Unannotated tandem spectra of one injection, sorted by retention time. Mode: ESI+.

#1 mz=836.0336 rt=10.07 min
267.0170=9.5
268.0040=8.6
325.2013=9.1
341.0152=13.1
350.2721=10.9
367.2830=11.2
370.9503=9.3
385.7295=11.6
430.0813=8.2
460.8707=8.5
476.9974=9.3
493.1490=9.3
539.0344=8.3
621.4076=7.7
671.5963=8.2
739.1134=8.1
751.9801=8.8
756.3860=8.2
756.4849=9.7
807.9978=100.0
808.9929=8.0
836.0240=55.1

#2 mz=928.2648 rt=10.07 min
223.0590=28.0
225.0624=20.5
281.0546=17.5
295.1058=14.2
299.0603=69.6
303.0194=14.0
341.0252=14.4
355.0715=100.0
356.0762=49.4
357.0732=34.5
358.0622=22.5
359.0293=56.2
360.0265=44.7
371.0964=22.1
373.0993=35.2
374.0951=17.5
383.0421=13.4
429.0944=42.9
431.0853=16.1
445.1143=25.9
924.0118=91.0
925.0248=29.0

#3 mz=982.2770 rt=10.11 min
209.0067=18.7
225.0461=23.7
239.0940=40.4
240.0934=29.2
281.0451=16.5
299.0598=100.0
300.0617=17.9
301.0683=25.3
341.0206=21.7
355.0678=38.0
356.0722=31.5
357.0627=19.3
359.0338=38.9
415.0304=19.9
417.0266=16.5
418.0370=19.3
429.0891=22.8
430.0863=16.5
447.0979=18.5
489.0517=19.9
503.1059=28.6
505.1020=15.5

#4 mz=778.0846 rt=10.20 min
203.1012=4.0
224.0623=3.5
239.0921=3.1
269.2468=6.1
285.0026=3.6
299.0511=13.0
301.0625=5.6
355.0673=11.6
356.0732=9.6
357.0706=7.3
359.0210=9.4
360.0227=4.9
416.0515=3.8
429.0871=5.6
429.9601=6.5
431.0893=3.7
434.2400=3.2
561.9744=6.5
569.2883=3.6
693.9924=100.0
694.9995=20.5
732.5391=4.7

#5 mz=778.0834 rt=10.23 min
233.9847=4.7
282.0507=5.9
285.0032=5.1
286.0118=4.4
301.0563=4.6
303.0255=4.8
338.9212=5.1
344.2240=5.1
355.0695=27.2
356.0691=10.7
357.0657=4.3
358.0759=4.2
359.0287=15.7
362.0295=5.9
368.9801=5.4
380.9131=4.2
432.0770=4.3
505.1039=5.2
576.4601=4.3
693.9916=100.0
694.9972=18.3
695.9929=7.0

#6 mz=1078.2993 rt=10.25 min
285.0072=16.1
299.0644=15.9
300.0642=25.4
301.0641=15.5
341.0207=19.8
355.0705=100.0
356.0679=72.1
357.0691=70.3
358.0685=29.2
359.0362=28.8
360.0270=38.9
371.1004=44.1
372.1006=16.9
373.0931=28.5
429.0905=61.2
430.0915=29.8
431.0839=33.9
432.0980=16.4
433.0822=14.6
445.1255=16.9
447.1184=22.4
505.1061=18.7

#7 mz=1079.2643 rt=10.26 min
299.0655=24.0
301.0620=18.1
342.0111=18.2
355.0689=100.0
356.0709=52.0
357.0651=78.1
358.0685=24.2
359.0348=23.3
360.0298=28.9
361.0229=13.5
371.1042=26.4
372.1023=23.6
373.0960=34.3
374.0980=19.8
429.0918=23.0
430.0936=20.5
431.0921=36.4
432.0867=32.0
445.1142=16.0
449.1175=13.9
1077.2529=23.2
1079.2664=37.6

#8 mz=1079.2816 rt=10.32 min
285.0128=24.8
299.0617=20.4
301.0638=27.9
341.0245=20.0
355.0688=77.2
356.0665=79.3
357.0685=100.0
358.0619=38.4
359.0274=28.1
361.0278=48.7
371.0962=38.0
371.1286=25.0
372.1026=44.8
373.0966=48.1
429.0991=27.1
430.0849=22.2
431.0874=58.0
445.1257=20.8
446.1214=28.0
505.1054=23.8
1077.2665=42.1
1079.2737=45.7

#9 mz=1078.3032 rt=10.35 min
239.0984=16.1
281.0543=16.7
285.0105=27.7
286.0071=20.6
299.0775=24.5
300.0606=28.4
301.0588=25.0
355.0692=77.3
356.0702=94.4
357.0702=89.3
358.0687=31.1
359.0279=18.8
360.0319=30.8
361.0277=33.6
371.1009=100.0
372.1012=34.7
373.0897=30.5
429.0880=58.2
430.0848=33.9
431.0918=20.1
434.0911=15.5
447.1202=25.8

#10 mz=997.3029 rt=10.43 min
176.0350=14.9
239.0974=18.1
286.0097=14.8
299.0617=15.3
300.0611=19.1
301.0446=17.5
341.0114=12.5
342.0114=16.5
355.0669=100.0
356.0698=10.8
372.0980=17.7
376.1533=18.6
416.0237=10.6
429.0931=26.4
445.1279=16.1
523.0773=14.9
534.9716=12.3
668.4249=12.2
698.9871=11.1
794.0509=12.3
855.0320=10.9
980.8786=13.0

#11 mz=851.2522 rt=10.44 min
223.0620=12.6
225.0444=5.2
285.0103=13.0
286.0113=4.1
299.0616=18.1
300.0645=7.5
341.0148=6.7
342.0150=4.0
355.0705=51.3
356.0698=24.6
357.0706=7.5
359.0283=17.2
360.0247=7.7
361.0271=4.0
371.1005=8.9
372.1006=3.7
373.0803=7.9
429.0894=6.0
445.1192=4.8
808.0007=100.0
809.0054=15.7
810.0056=3.8

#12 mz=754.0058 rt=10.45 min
175.1296=12.4
192.9948=17.2
201.1621=13.0
302.1624=24.6
353.3055=17.4
389.2141=15.4
392.1345=11.4
416.9439=13.8
469.3680=11.8
531.9375=13.4
537.3002=14.8
550.5033=14.2
581.9418=13.6
621.9268=11.6
709.0036=14.6
711.3350=22.4
711.9515=100.0
712.9561=45.9
713.9429=32.9
713.9868=18.2
727.9595=12.0
728.4798=14.2

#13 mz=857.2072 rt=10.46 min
285.0085=10.7
287.0045=12.7
299.0648=13.1
300.0602=18.1
301.0596=17.6
343.0228=12.9
355.0685=25.2
356.0704=20.2
357.0703=41.1
359.0251=13.3
359.0724=10.2
360.0322=9.5
361.0264=15.4
363.0229=10.2
372.1031=11.2
373.0924=11.0
374.0971=12.7
376.0890=10.0
429.0962=12.0
431.0848=15.1
855.2046=96.6
857.2070=100.0

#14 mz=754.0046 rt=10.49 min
188.0962=14.7
192.9857=10.5
208.9818=7.7
254.9310=11.4
356.0126=7.7
372.8651=14.9
378.7936=6.5
390.7484=9.7
447.9272=9.7
450.1447=7.1
483.3509=11.4
485.1808=7.1
537.5013=8.0
587.5419=8.2
601.5165=8.3
643.5221=7.4
688.4055=8.3
695.4487=8.9
711.9624=100.0
712.9467=10.5
713.9756=23.6
714.9709=8.5

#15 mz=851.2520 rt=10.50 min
223.0630=6.4
224.0637=3.6
281.0493=4.1
285.0091=5.1
299.0634=15.9
300.0633=4.4
341.0235=4.1
355.0692=50.3
356.0667=21.8
357.0658=11.1
359.0278=15.5
360.0316=10.2
361.0226=4.0
371.1006=11.7
372.1088=5.8
373.0810=6.0
415.0396=5.1
429.0889=16.3
430.0902=9.5
431.0959=5.6
807.9995=100.0
809.0054=13.6

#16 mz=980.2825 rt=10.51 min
221.0835=17.8
225.0366=9.4
281.0506=32.0
283.0680=18.5
299.0611=100.0
301.0585=10.9
341.0188=13.7
355.0681=45.8
356.0829=12.9
359.0351=17.2
360.0258=20.6
370.1230=11.5
370.8940=13.8
371.1066=14.1
410.9395=11.3
429.0832=29.2
430.0880=13.3
474.9930=11.6
496.9998=10.8
503.1044=18.5
903.6194=11.2
977.2610=11.9

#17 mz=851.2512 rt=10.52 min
281.0539=2.6
285.0078=6.4
297.0791=2.6
299.0592=10.2
341.0119=2.7
342.0192=2.7
355.0696=36.9
356.0696=13.4
357.0690=8.8
359.0258=15.2
360.0235=4.5
361.0247=3.2
371.1008=5.5
372.1006=2.9
373.0893=4.7
415.0397=2.8
429.0952=4.5
430.0928=4.1
675.9808=2.9
808.0012=100.0
809.0026=19.1
810.0017=2.8

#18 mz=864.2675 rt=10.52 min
223.0804=13.9
225.0439=12.6
226.0396=13.1
237.0770=44.6
282.0493=12.7
299.0606=38.5
300.0598=16.6
301.0540=15.2
303.0227=15.9
317.0601=11.8
341.0147=18.8
355.0711=100.0
356.0689=37.6
357.0668=45.7
359.0303=62.5
360.0219=21.7
361.0208=18.2
371.1027=20.1
372.0988=13.0
373.0859=15.9
415.0330=15.2
429.0872=34.5

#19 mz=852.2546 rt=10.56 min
223.0721=2.3
281.0505=3.0
299.0591=2.9
355.0680=12.4
356.0731=2.6
357.0693=4.0
359.0243=7.4
360.0289=3.7
361.0253=2.6
371.1094=3.5
373.1042=3.3
429.0854=4.6
431.0900=2.3
675.9733=2.9
808.0016=100.0
809.0074=17.6
809.9878=2.7

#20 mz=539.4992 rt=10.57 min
203.0511=13.6
210.0181=10.2
227.0201=9.0
235.0924=8.8
241.1799=12.2
242.7758=5.3
251.0319=20.0
263.0149=12.8
281.2968=28.9
282.2810=100.0
283.2831=11.0
287.0564=10.2
299.3032=13.6
314.1451=8.8
344.9894=16.1
363.0460=14.3
383.9477=8.6
385.1320=14.5
415.0416=8.6
537.3620=21.4
537.5157=15.5
537.5691=9.6

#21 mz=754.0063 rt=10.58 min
227.1857=8.1
284.8117=11.9
337.8566=7.1
347.0289=9.2
380.8600=9.2
391.9582=13.8
408.2974=7.4
475.2773=7.7
542.8300=9.7
551.5267=7.4
559.9234=7.4
611.4484=12.5
676.3106=7.4
698.9616=9.3
703.0850=7.2
711.9562=100.0
712.9687=25.6
713.9606=21.2
714.0395=7.7
714.9459=7.0
737.9662=7.0
751.3273=7.7

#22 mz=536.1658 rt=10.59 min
221.0528=6.2
221.8727=6.3
223.0569=16.7
239.0952=8.0
281.0514=38.0
282.0493=9.2
282.2753=32.1
284.2968=9.0
299.0617=100.0
300.0686=15.5
327.9536=6.7
336.4107=10.1
341.0212=6.8
344.9696=10.0
345.9754=7.4
359.0214=15.8
360.0283=14.6
362.9974=6.5
389.7140=6.5
400.0068=6.8
415.0329=17.4
429.0923=6.4

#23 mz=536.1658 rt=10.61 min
221.0871=11.4
224.0696=5.5
225.0405=10.2
239.0896=5.7
265.0147=5.3
268.0175=4.3
281.0526=32.3
282.0484=7.7
282.2736=10.2
283.0469=12.2
299.0606=100.0
299.3017=7.9
300.0600=17.8
301.0613=11.7
326.9684=18.8
344.9728=14.7
345.9778=7.8
346.9783=6.7
359.0321=12.8
360.0334=6.7
415.0330=16.2
417.0323=7.9

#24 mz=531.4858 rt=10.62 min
177.0109=13.9
204.1694=7.2
225.0128=16.9
233.1245=8.3
248.2444=9.6
253.1942=8.9
273.8128=6.0
305.9505=5.1
311.8484=4.6
324.9813=7.4
338.3306=5.7
358.1472=4.9
382.9713=9.6
392.9506=9.2
471.3293=9.0
486.4784=4.9
512.0785=11.7
516.1505=8.6
528.4377=7.5
528.4916=9.2
529.3941=9.7
531.4822=100.0

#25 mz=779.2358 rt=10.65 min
281.0547=5.9
283.0403=5.5
285.0102=7.8
285.1277=5.1
299.0640=8.3
301.0582=4.2
302.0616=4.1
310.1108=4.4
341.0226=6.4
356.0771=4.2
357.0677=5.3
359.0263=4.7
361.0178=5.6
371.0998=11.6
373.0789=5.2
375.0871=4.4
449.9637=5.0
463.8112=5.7
693.9904=100.0
695.0038=11.9
696.0276=4.4
736.0316=5.4

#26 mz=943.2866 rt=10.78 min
223.0614=33.2
237.0813=81.3
238.0804=30.1
239.0905=25.2
285.0052=31.2
286.0196=17.5
299.0598=38.4
301.0598=43.3
341.0265=24.3
342.0185=14.5
355.0729=72.3
356.0675=100.0
357.0681=68.2
358.0726=24.8
359.0292=50.9
360.0283=19.3
361.0237=37.9
371.0992=16.0
373.0870=17.2
429.0880=36.8
430.0910=40.0
432.0830=19.8

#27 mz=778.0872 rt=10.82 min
226.0452=7.5
227.0356=5.9
243.0682=5.4
291.1650=4.7
321.2763=5.1
339.2835=5.1
341.0139=8.6
349.2314=11.8
355.0690=6.8
358.0694=5.5
363.0188=5.0
371.1022=8.5
388.2722=4.7
430.0781=4.7
431.1312=8.9
554.9919=6.1
576.5227=6.1
691.1277=5.3
693.9920=100.0
694.9920=10.0
698.9479=8.6
700.1584=4.8

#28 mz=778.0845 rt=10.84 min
203.0190=12.7
223.0682=7.6
299.0632=20.6
300.0695=8.0
353.1063=8.3
355.0617=8.7
357.0818=16.1
422.3565=9.3
460.2181=14.4
561.9833=18.8
562.0295=6.6
569.3635=8.0
588.5602=11.2
601.4696=9.6
608.3616=11.0
615.4946=11.0
622.7546=8.0
633.2713=10.4
693.9969=100.0
694.9916=23.2
699.9798=9.5
763.6297=11.2

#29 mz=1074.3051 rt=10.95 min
224.0611=10.6
281.0486=10.2
282.0569=7.7
299.0632=28.4
301.0626=15.1
341.0116=9.8
342.0139=7.7
355.0692=100.0
356.0706=50.4
357.0643=30.5
359.0308=64.8
360.0274=10.8
371.0981=57.4
372.0997=35.0
373.1000=15.5
374.0912=11.0
416.0340=7.7
429.0890=64.6
430.0893=32.4
431.0859=12.2
445.1218=18.3
504.1079=10.7

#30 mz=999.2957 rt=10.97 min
209.0084=12.5
223.0629=16.3
293.0403=13.6
297.0854=12.7
299.0584=27.4
301.0508=13.6
341.0215=34.3
355.0717=100.0
356.0689=25.5
358.0635=13.8
359.0298=29.4
360.0597=14.2
371.1011=58.2
371.8360=11.1
373.1066=16.1
375.0713=18.2
418.9956=11.4
429.0901=39.3
445.0755=11.1
503.1146=11.4
711.0397=11.1
844.3624=15.0

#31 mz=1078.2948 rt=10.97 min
223.0606=17.6
226.0506=28.6
241.0956=16.9
281.0493=27.6
285.0049=24.3
299.0587=41.2
301.0618=19.8
301.0826=18.0
341.0099=21.9
355.0699=100.0
356.0744=64.2
357.0632=71.2
358.0767=20.6
359.0255=18.6
359.0648=27.1
371.1011=40.5
372.0952=31.3
373.0951=16.9
429.0874=46.2
430.0999=34.7
431.0871=28.4
445.1154=53.2

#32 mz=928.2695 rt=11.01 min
223.0582=33.9
225.0547=17.2
281.0496=20.8
282.0472=14.1
285.0106=26.2
299.0620=21.5
300.0635=32.4
301.0570=27.2
355.0701=100.0
356.0740=19.0
357.0671=53.2
359.0275=59.6
360.0266=15.7
361.0228=22.0
371.1078=30.8
373.0857=30.1
374.0954=32.7
400.9930=22.0
415.0387=15.9
429.0871=44.6
430.0949=21.3
924.0223=21.7

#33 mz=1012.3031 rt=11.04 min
237.0780=56.2
239.0880=14.7
281.0500=13.8
285.0057=15.8
295.0953=12.7
299.0635=91.0
300.0597=60.4
304.0214=12.9
341.0154=30.2
342.0250=20.1
355.0689=100.0
356.0734=32.4
357.0644=30.0
359.0278=50.9
360.0259=24.1
371.1017=32.5
372.1049=13.7
373.0931=26.3
415.0305=14.4
416.0339=19.1
429.0911=45.4
431.0764=14.2

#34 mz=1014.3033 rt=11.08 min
223.0616=15.8
225.0408=16.6
237.0798=64.8
281.0475=23.0
285.0149=15.4
297.0952=12.1
299.0648=41.5
301.0577=15.0
311.0945=10.2
355.0694=100.0
356.0724=48.7
357.0688=32.3
359.0262=53.5
360.0305=21.3
371.0949=21.9
372.1033=22.9
415.0350=13.9
429.0844=43.1
429.1486=10.9
430.0796=12.0
431.0872=13.3
447.1112=10.1

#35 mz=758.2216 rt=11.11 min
209.0236=15.0
221.0862=27.3
225.0441=26.4
239.0924=45.2
268.9813=18.2
281.0529=56.0
285.0085=24.1
299.0612=100.0
300.0720=22.2
317.0746=16.4
325.3294=15.2
341.0133=20.6
355.0649=36.9
356.0798=14.8
357.0691=22.8
359.0278=34.1
361.0303=29.2
362.0245=16.2
415.0401=31.5
417.0601=15.0
430.0919=18.5
433.0308=18.3

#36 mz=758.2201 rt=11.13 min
225.0480=16.3
239.0986=12.0
281.0508=34.5
282.0508=15.6
299.0617=100.0
300.0648=41.5
301.0635=18.3
341.0184=33.6
344.9763=10.4
345.9847=11.8
355.0690=36.2
356.0700=22.4
357.0618=10.7
359.0264=33.2
360.0344=19.8
361.0252=15.7
400.9881=10.3
415.0377=54.3
416.0340=24.8
417.0367=10.2
429.0910=24.7
430.0821=10.9

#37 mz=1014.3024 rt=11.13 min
226.0353=14.9
232.1950=15.3
237.0778=30.4
279.0724=15.5
281.0571=16.9
285.0047=32.6
299.0594=53.3
311.1027=25.7
341.0210=19.2
355.0714=100.0
356.0680=63.7
372.0979=19.8
376.0909=17.7
415.0513=16.3
429.0887=37.7
430.0935=38.2
431.0794=23.9
446.1147=15.1
447.1134=25.7
578.1409=18.6
760.0999=17.7
997.0955=17.1

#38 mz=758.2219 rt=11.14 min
221.0841=10.9
225.0434=22.6
239.0949=45.6
240.0934=7.6
281.0510=30.3
285.0085=10.1
299.0616=100.0
300.0619=21.0
301.0583=12.7
341.0187=23.8
344.9754=11.4
355.0724=34.0
356.0694=9.2
357.0666=8.9
359.0284=67.7
360.0270=13.4
361.0244=11.7
415.0371=42.2
416.0378=24.2
417.0335=9.5
429.0883=17.4
475.0051=8.3

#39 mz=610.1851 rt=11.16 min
221.0832=14.9
225.0397=14.0
239.0971=50.5
241.0906=10.4
267.0006=29.5
267.9992=9.7
268.9753=10.3
281.0509=11.7
285.0130=40.5
287.0005=12.5
299.0612=44.7
355.0675=100.0
356.0721=43.3
357.0612=15.9
373.0775=18.1
400.9837=21.3
401.9882=11.5
402.9799=11.0
415.0399=9.0
418.9993=33.8
419.9998=12.9
420.9869=10.3

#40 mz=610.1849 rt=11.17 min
221.0864=8.2
239.0942=40.9
240.0954=16.7
267.0018=11.5
268.9758=7.6
281.0505=22.4
285.0097=48.5
286.0115=9.8
299.0619=60.3
300.0644=12.3
301.0612=8.1
303.0211=6.8
344.9743=13.4
355.0691=100.0
356.0708=32.3
357.0650=14.1
373.0790=5.9
400.9860=22.3
401.9803=10.5
415.0352=10.5
418.9938=24.7
419.9973=6.7

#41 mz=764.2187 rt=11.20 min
221.0831=23.0
225.0415=22.3
239.0960=29.5
283.0473=45.1
299.0615=100.0
300.0627=54.4
301.0587=94.0
302.0597=28.4
341.0168=23.3
342.0165=25.0
355.0699=33.6
356.0686=24.3
357.0672=45.5
358.0652=25.4
359.0281=50.9
360.0283=53.6
361.0271=61.0
362.0259=24.2
416.0364=29.7
417.0353=44.1
418.0368=39.3
431.0829=29.0

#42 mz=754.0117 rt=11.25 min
221.0828=4.4
223.0692=4.4
225.0428=19.8
239.0934=41.0
281.0502=40.4
283.0242=4.1
285.0085=6.6
299.0613=100.0
313.1179=4.8
326.9671=13.2
341.0198=18.8
344.9742=15.7
355.0674=29.6
359.0281=73.4
373.0850=5.2
415.0377=76.5
418.9925=4.7
429.0870=25.3
460.9529=3.5
475.0063=7.7
503.1078=9.2
711.9717=3.8

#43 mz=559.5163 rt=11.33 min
204.9842=4.1
261.1320=4.3
309.1777=4.2
315.0462=6.3
415.9454=5.0
465.0070=3.6
499.2769=4.7
515.3234=3.3
544.0059=4.8
557.0013=3.9
559.5132=100.0

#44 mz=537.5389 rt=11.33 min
175.0170=5.2
206.9330=5.4
243.0623=5.6
266.1486=4.0
281.2955=20.2
282.2788=100.0
283.2831=17.8
284.2835=6.0
299.0542=5.0
299.3050=17.7
302.0585=3.4
311.3109=3.7
327.0889=3.0
327.3372=3.6
335.7236=3.9
347.1075=4.7
391.8281=2.2
402.2354=3.6
415.0063=3.8
422.2713=2.7
481.0645=3.1

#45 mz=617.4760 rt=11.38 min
181.9459=6.4
251.0036=5.6
271.0814=5.8
313.0189=5.4
372.0275=6.7
424.0591=2.8
475.2603=5.2
486.9888=6.1
491.3355=2.2
559.5152=100.0
560.5180=59.1
561.5286=10.7
564.9811=2.4
578.0117=2.4
615.5680=4.2
615.6161=5.7

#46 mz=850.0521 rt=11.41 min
187.0991=16.9
303.0157=11.7
353.0211=9.9
355.0691=16.4
356.0631=10.5
357.0642=11.0
359.0391=10.9
400.9894=10.9
429.0923=10.7
452.2615=12.7
523.6645=10.5
528.6046=8.4
529.6463=13.2
559.5142=9.4
685.4665=9.7
747.4764=8.4
775.4555=8.6
780.9227=11.2
807.9997=100.0
809.0217=12.5
809.0980=8.1
836.8093=17.9

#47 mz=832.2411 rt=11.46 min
221.0842=11.3
225.0430=17.2
227.0411=7.2
239.0940=37.0
266.9983=7.2
281.0520=10.7
282.0491=11.3
295.0987=9.1
299.0639=56.2
300.0629=25.8
303.0184=7.9
341.0175=14.8
355.0691=100.0
356.0692=32.7
357.0691=21.4
359.0318=31.2
415.0406=11.7
416.0364=8.9
418.9995=7.6
429.0907=9.8
430.0865=8.5
431.0870=8.4

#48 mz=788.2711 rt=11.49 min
229.2004=14.9
237.0796=100.0
238.0773=16.0
239.0707=18.1
288.0961=10.0
297.0798=11.4
315.1880=16.0
369.1143=14.6
379.9837=13.9
385.1217=16.0
443.1500=13.9
490.9450=11.4
495.2767=14.8
504.3347=11.2
616.4963=16.7
668.4238=9.7
685.4376=11.1
698.9518=12.8
731.0921=12.0
756.5089=17.2
785.9892=11.4
786.1334=11.4

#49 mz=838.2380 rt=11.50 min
221.0805=24.5
222.0816=14.6
225.0438=16.5
239.0956=32.9
241.0900=19.6
281.0482=18.3
299.0621=67.8
300.0640=26.3
301.0608=28.9
302.0605=34.5
355.0692=70.3
356.0711=73.3
357.0656=100.0
358.0680=42.6
359.0321=28.7
360.0329=21.6
360.0570=13.3
361.0262=21.7
362.0255=16.0
415.0457=17.8
417.0388=30.2
418.0362=20.6

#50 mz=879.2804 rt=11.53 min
196.8679=6.1
223.0617=7.0
225.0792=9.5
237.0823=100.0
237.1442=7.6
238.0874=20.9
239.0764=20.2
297.0779=7.4
299.0598=7.5
305.1110=10.8
355.0710=6.7
357.0697=11.6
365.1246=7.5
366.9875=8.8
451.8211=7.2
515.7729=8.1
644.8519=6.6
664.9399=7.7
711.0276=7.2
744.6559=6.5
823.7310=7.4
876.6158=9.6

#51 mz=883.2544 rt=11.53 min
196.8655=11.7
237.0782=100.0
238.0746=71.4
239.0777=49.1
299.0575=9.5
313.0868=13.3
320.2262=26.6
355.2310=15.9
464.7241=11.7
523.0229=12.9
552.8282=15.1
624.1873=11.5
625.0339=9.5
693.3851=20.7
695.2922=18.7
734.9800=10.3
741.5104=15.1
766.0830=16.1
767.1457=17.5
780.9504=10.9
802.9756=10.7
881.6271=8.3

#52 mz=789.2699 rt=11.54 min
193.0775=4.3
196.8656=4.5
207.0668=5.0
223.0613=7.8
227.0156=3.8
237.0796=100.0
238.0762=11.3
239.0724=18.1
240.0725=4.2
241.0336=4.9
254.9675=4.1
295.0939=4.6
311.0948=16.1
314.1069=4.0
315.1380=3.8
355.0759=5.8
373.0806=4.1
405.0203=4.5
482.0905=5.7
562.8815=3.9
608.3942=5.4
704.0057=3.8

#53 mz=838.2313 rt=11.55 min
225.0430=25.5
239.0953=36.6
240.0952=17.1
241.0934=26.5
281.0515=27.7
283.0440=14.8
287.0114=14.1
299.0601=50.7
300.0631=48.1
301.0621=37.4
302.0582=17.4
355.0706=100.0
356.0693=67.5
357.0692=95.1
358.0672=36.1
359.0304=25.8
359.0698=24.8
360.0276=16.1
361.0233=20.6
415.0398=19.5
417.0392=33.3
431.0921=14.8

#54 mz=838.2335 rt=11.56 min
221.0885=11.1
223.0825=11.9
225.0409=12.1
239.0965=34.4
240.0960=13.9
241.0945=19.4
285.0100=14.3
299.0610=59.9
300.0612=31.9
301.0592=51.4
302.0573=14.1
355.0682=100.0
356.0700=60.9
357.0672=84.5
358.0682=33.3
359.0323=24.7
360.0298=14.0
361.0266=30.0
362.0208=13.4
415.0368=23.4
416.0368=12.0
417.0325=26.1

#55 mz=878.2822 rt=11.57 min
217.1039=3.8
221.0794=8.2
222.8813=4.0
223.0628=12.0
225.0380=4.3
225.0631=4.9
227.0222=5.3
237.0811=100.0
237.1173=8.0
238.0814=36.3
239.0781=9.4
240.0803=9.3
291.0388=5.2
298.0832=3.8
311.0935=10.7
355.0714=8.2
373.0949=4.8
397.0143=4.8
435.2884=5.6
500.9933=4.4
755.0093=5.0
817.0276=6.3

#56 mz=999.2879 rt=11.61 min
239.0895=17.9
281.0536=18.3
285.0033=31.3
295.1054=19.5
297.0934=15.7
299.0596=71.7
355.0699=100.0
356.0735=67.9
357.0747=21.7
358.0744=17.8
359.0289=68.2
360.0369=54.3
361.0179=16.7
371.0984=80.0
373.0774=21.3
415.0354=38.9
429.0933=25.6
430.0933=25.6
431.0918=15.4
445.1284=30.0
688.9503=15.2
811.0336=13.9

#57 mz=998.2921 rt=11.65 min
281.0473=17.5
297.0788=22.6
299.0813=16.0
300.0690=14.9
300.0975=15.7
341.0226=12.7
344.9776=16.0
355.0699=100.0
356.0702=20.0
357.0612=12.5
359.0190=25.0
359.0596=12.3
361.0900=14.7
362.0225=12.3
371.1020=39.2
373.0832=15.1
373.1118=18.3
429.0857=34.9
430.0893=35.4
608.9836=14.6
615.2706=17.7
959.0182=18.8

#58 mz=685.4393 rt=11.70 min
176.0643=8.3
203.0708=16.2
277.2101=8.9
295.0001=12.1
298.8424=10.9
299.0641=10.2
313.1891=9.5
341.0166=8.9
346.7643=13.4
361.0108=10.2
397.8907=7.5
429.2291=10.2
486.0644=10.1
497.2808=7.8
599.9395=8.5
608.4058=7.2
617.5814=7.8
621.4116=12.4
627.2637=6.5
649.6279=8.2
683.4152=8.0
685.4312=100.0

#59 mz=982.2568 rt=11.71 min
281.0557=25.0
285.0082=12.3
299.0636=54.6
301.0639=18.2
355.0731=100.0
356.0669=30.0
359.0266=19.1
360.0250=18.3
371.0978=29.6
373.0869=20.6
374.1164=15.9
394.7005=12.2
429.0952=27.5
430.0891=22.2
447.1163=11.9
503.1081=16.7
748.0503=10.3
858.2192=11.7
927.2277=13.8
928.2402=13.9
929.2383=10.5
978.1553=10.7

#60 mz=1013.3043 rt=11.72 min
237.0783=36.0
238.0795=14.7
281.0485=14.5
285.0075=15.6
299.0600=25.7
301.0566=11.9
341.0116=11.8
355.0685=100.0
356.0792=15.1
357.0678=28.4
358.0709=13.5
359.0331=30.8
361.0197=12.5
371.1048=17.8
372.1050=12.0
373.0863=13.4
415.0334=24.0
429.0851=41.0
430.0876=10.9
431.0830=11.8
445.1273=14.1
504.1107=10.0

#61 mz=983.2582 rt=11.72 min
225.0699=12.3
283.0550=22.6
297.0824=20.3
299.0670=34.8
301.0577=20.6
341.0182=23.8
355.0713=100.0
356.0722=39.6
357.0640=22.6
359.0319=30.3
361.0467=12.8
371.1006=21.4
373.0730=17.9
373.1002=16.1
429.0804=37.8
430.0858=52.1
431.0940=13.4
432.0898=13.6
446.1185=26.0
927.2468=25.7
928.2361=30.0
930.2231=19.3

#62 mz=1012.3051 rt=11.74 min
221.0835=10.3
223.0654=20.3
225.0455=12.2
237.0806=59.8
240.0909=10.4
281.0519=18.2
297.0853=14.0
299.0608=41.8
301.0608=17.1
311.0989=12.4
341.0179=10.4
355.0731=100.0
356.0722=44.2
357.0721=29.3
359.0307=60.1
360.0334=11.8
371.0982=51.0
372.0977=12.9
373.0831=24.4
429.0882=67.4
430.0906=38.7
930.6409=10.9

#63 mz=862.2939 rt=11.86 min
223.0627=7.4
225.0444=8.5
227.0394=11.4
237.0758=100.0
238.0812=34.2
263.9537=9.6
446.0850=8.8
448.9644=10.2
456.1600=10.0
488.8912=10.9
502.3446=6.4
543.9806=7.1
618.5036=9.8
630.9619=8.9
638.9917=11.0
643.0834=12.4
750.0023=12.5
781.9725=11.3
805.0395=9.2
806.5358=8.1
817.3759=9.2
837.0516=14.4

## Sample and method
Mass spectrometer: maXis
Run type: standard
Method: C18 reversed phase, ESI, maXis Q-TOF
Title: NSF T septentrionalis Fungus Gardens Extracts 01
